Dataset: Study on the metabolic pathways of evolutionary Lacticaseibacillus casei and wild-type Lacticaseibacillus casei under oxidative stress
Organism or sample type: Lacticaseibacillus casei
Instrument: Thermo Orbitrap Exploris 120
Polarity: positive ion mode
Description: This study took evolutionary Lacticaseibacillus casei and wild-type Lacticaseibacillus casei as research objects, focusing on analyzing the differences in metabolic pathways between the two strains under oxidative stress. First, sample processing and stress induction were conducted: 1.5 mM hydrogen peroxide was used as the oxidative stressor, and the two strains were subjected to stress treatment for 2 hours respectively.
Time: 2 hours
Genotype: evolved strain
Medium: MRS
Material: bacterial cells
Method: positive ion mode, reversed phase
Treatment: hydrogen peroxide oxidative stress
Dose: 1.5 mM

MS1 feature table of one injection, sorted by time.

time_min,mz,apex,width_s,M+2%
1.28,262.140,3.0e6,3,-
1.28,385.209,2.6e6,6,-
1.28,348.177,2.4e6,4,-
1.29,423.195,2.0e6,4,-
1.29,296.033,1.1e7,3,-
1.29,246.206,5.1e6,3,-
1.29,264.144,3.1e6,4,-
1.29,487.215,2.6e6,8,-
1.29,371.156,2.5e6,4,-
1.29,320.182,2.5e6,3,-
1.29,255.006,2.4e6,3,-
1.29,300.004,2.1e6,3,-
1.30,246.145,5.9e6,4,-
1.30,187.108,2.4e6,4,-
1.30,274.176,9.6e6,3,-
1.30,430.199,2.9e6,5,-
1.31,332.182,8.0e6,3,-
1.31,485.236,4.7e6,6,-
1.31,568.273,4.0e6,6,-
1.31,260.161,3.3e6,4,-
1.31,331.198,3.0e6,3,-
1.31,341.182,2.0e6,4,-
1.32,303.166,1.4e7,3,-
1.32,558.252,3.9e6,5,-
1.32,145.050,2.9e6,50,-
1.33,427.709,8.9e6,8,-
1.33,276.155,7.4e6,5,-
1.33,318.166,4.5e6,3,-
1.34,98.512,1.3e7,8,-
1.34,190.107,1.1e7,4,-
1.34,282.191,3.6e6,3,-
1.34,175.087,2.8e6,3,-
1.34,284.640,2.3e6,8,-
1.34,151.097,1.2e7,3,-
1.34,173.078,4.6e6,3,-
1.34,371.240,2.5e6,3,-
1.34,168.123,2.4e6,3,-
1.35,196.154,2.5e6,3,-
1.35,90.507,4.0e6,49,-
1.36,361.172,3.3e6,4,-
